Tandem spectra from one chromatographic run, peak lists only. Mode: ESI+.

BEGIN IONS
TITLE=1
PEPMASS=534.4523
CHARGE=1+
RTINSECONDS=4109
296.3481 100
516.5827 31
504.6890 22
END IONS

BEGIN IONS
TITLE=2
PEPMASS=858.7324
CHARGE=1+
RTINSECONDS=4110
184.0500 100
717.7602 18
840.9333 9
840.1078 4
799.0011 4
620.6901 3
574.5824 2
END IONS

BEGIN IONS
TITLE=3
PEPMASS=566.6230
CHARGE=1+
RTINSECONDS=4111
549.6317 100
370.4123 52
548.9186 30
300.3376 24
547.6918 7
282.3409 5
153.1493 4
139.1289 4
536.6213 4
296.3270 4
125.1332 3
267.2909 3
END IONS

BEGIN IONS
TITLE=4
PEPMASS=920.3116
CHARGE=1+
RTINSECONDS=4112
221.0849 100
225.0434 70
184.0738 50
149.0453 46
281.0517 33
299.0617 29
239.0958 28
295.1036 21
207.0333 15
550.5941 13
637.4816 12
313.1636 11
123.0416 9
167.0562 8
END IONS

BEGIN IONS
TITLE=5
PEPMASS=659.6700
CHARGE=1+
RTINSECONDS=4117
123.1170 100
109.1013 97
659.6727 91
95.0855 73
137.1328 70
113.0599 67
151.1485 55
97.1011 41
155.1071 39
111.1169 36
137.0964 36
179.1434 26
123.0807 25
127.0755 23
END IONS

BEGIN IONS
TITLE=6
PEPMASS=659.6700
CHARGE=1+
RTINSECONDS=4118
641.7424 100
365.3757 9
323.3139 9
351.3676 9
623.7456 9
309.2727 9
449.3962 9
281.3284 8
519.5348 8
379.3719 8
421.5009 8
491.5047 8
477.5763 8
533.5758 7
END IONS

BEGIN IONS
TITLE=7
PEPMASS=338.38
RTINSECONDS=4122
321.3169 100
303.3587 37
320.3264 12
254.2610 5
268.2960 5
156.1742 3
135.1421 3
149.1797 3
223.2406 2
170.2030 2
END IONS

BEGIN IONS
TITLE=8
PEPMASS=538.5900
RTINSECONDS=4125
520.6392 100
296.3457 27
282.3546 27
521.5861 11
END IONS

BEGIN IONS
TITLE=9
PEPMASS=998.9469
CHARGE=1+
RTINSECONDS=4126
746.5092 100
745.5059 39
110.8722 36
282.2547 34
747.5195 33
305.0752 30
384.3773 30
420.6510 29
894.0046 29
363.1439 28
838.9750 28
670.3240 28
END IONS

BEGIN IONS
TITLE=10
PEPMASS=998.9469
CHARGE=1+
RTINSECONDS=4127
981.1042 100
747.7393 29
939.1166 22
963.2217 21
746.6891 17
898.1346 15
979.9511 12
937.1427 12
939.8553 11
953.0571 10
990.4213 10
982.1256 10
591.7328 9
941.1984 9
END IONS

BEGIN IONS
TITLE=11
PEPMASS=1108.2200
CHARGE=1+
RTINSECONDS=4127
554.6157 100
555.6189 69
553.6127 65
556.6213 19
552.6097 16
297.3354 6
296.3320 4
298.3387 3
536.6057 2
END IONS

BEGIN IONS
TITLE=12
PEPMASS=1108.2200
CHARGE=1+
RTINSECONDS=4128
554.0448 100
554.8224 84
555.6067 39
553.1262 31
556.5251 9
END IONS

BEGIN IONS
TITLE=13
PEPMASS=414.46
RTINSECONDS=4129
358.3954 100
357.3923 36
414.4602 8
340.3852 3
302.1450 3
356.3913 2
END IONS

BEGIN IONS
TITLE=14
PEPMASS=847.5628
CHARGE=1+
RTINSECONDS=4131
491.5074 100
473.5530 68
321.9612 14
830.0874 9
662.7855 8
830.7586 7
828.9201 4
472.7631 3
347.4028 3
375.4017 2
END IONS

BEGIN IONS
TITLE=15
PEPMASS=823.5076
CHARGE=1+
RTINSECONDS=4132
449.4080 100
431.4612 56
805.8826 16
339.9836 15
806.5588 12
767.7542 6
804.9187 5
421.4377 4
766.5012 3
450.2343 3
569.5917 2
184.0182 2
699.9192 2
347.3974 2
END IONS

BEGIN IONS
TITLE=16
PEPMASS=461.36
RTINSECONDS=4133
289.0989 100
141.1033 87
303.1920 71
155.1630 68
307.1389 57
99.1057 51
321.2013 32
443.4380 20
149.1019 16
83.0966 8
167.0999 5
405.4267 3
444.3931 2
286.9749 2
END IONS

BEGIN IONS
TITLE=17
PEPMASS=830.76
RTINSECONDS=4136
184.0333 100
812.8469 35
689.6707 15
813.8224 7
645.6019 6
794.9412 4
770.8372 4
772.7778 3
771.8181 3
535.5343 2
536.6514 2
END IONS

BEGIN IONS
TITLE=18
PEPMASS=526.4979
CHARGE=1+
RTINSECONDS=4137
507.6411 100
END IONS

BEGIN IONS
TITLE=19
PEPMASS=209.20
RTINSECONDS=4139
149.0670 100
191.0894 98
167.1372 62
139.1525 12
181.0358 3
END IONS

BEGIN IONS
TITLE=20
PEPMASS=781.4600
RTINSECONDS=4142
725.7355 100
407.4462 96
763.8813 63
389.4054 55
746.8047 52
762.8900 30
764.7769 30
724.7785 26
509.5046 24
508.5356 19
340.0293 15
392.3860 13
537.5375 12
669.7213 12
END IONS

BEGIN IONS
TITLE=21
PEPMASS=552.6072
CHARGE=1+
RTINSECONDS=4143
534.6869 100
296.3733 67
535.6935 35
297.4159 8
END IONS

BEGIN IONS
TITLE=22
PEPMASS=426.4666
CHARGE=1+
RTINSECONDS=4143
426.4676 100
338.3789 90
356.3894 66
340.3942 8
339.3865 7
382.4416 3
324.3628 2
282.3156 2
END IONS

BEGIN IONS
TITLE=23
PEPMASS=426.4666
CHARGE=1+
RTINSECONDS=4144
338.4733 100
356.4623 60
339.4066 48
340.4474 5
382.4771 4
END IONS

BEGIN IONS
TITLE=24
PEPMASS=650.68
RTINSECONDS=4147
650.6787 100
632.6709 33
295.3002 6
323.3315 6
356.3889 3
328.3583 3
293.2849 2
592.6505 2
95.0856 1
109.1012 1
310.3486 1
97.1013 1
537.5820 1
340.3914 1
END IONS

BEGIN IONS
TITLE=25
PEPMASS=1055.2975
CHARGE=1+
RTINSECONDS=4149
355.0710 100
149.0453 100
221.0851 91
281.0515 78
299.0624 71
225.0436 65
359.0294 53
341.0184 53
285.0102 41
239.0955 40
357.0684 38
356.0715 35
415.0375 29
300.0628 25
END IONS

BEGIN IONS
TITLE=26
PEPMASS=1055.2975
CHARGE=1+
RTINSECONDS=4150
355.0706 100
221.0849 94
299.0622 82
149.0452 81
281.0515 80
225.0434 62
359.0289 58
341.0184 57
356.0712 48
285.0098 42
239.0953 34
415.0372 33
342.0185 28
300.0627 27
END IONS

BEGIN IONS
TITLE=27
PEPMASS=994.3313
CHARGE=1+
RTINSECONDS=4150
221.0849 100
225.0434 91
149.0451 57
281.0517 42
299.0625 36
239.0954 35
207.0328 20
295.1035 18
355.0712 16
147.0663 12
167.0552 6
341.0188 6
359.0227 5
209.0111 5
END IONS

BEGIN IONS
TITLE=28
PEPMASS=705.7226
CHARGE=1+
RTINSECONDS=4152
687.8090 100
688.7680 21
669.8390 11
184.0614 8
645.8572 5
579.5882 4
677.8928 4
673.8436 4
648.0658 3
670.9484 3
659.8619 3
663.8646 3
647.1842 2
605.8966 2
END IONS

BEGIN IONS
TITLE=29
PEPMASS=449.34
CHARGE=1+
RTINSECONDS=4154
290.1231 100
141.0807 87
291.2362 86
309.2731 42
289.1105 38
143.1455 31
308.2061 26
403.4909 13
307.3649 13
295.3067 11
323.1863 10
150.0298 10
430.8013 9
123.1248 8
END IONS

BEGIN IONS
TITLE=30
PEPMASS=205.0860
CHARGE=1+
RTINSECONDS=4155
110.9511 100
END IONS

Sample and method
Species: Homo sapiens
Acquired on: LTQ Orbitrap Velos
Material: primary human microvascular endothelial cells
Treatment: mock infection
Time: 36 h
Method: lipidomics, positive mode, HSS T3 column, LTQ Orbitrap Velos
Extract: MPLEx chloroform phase (lipids)
Study: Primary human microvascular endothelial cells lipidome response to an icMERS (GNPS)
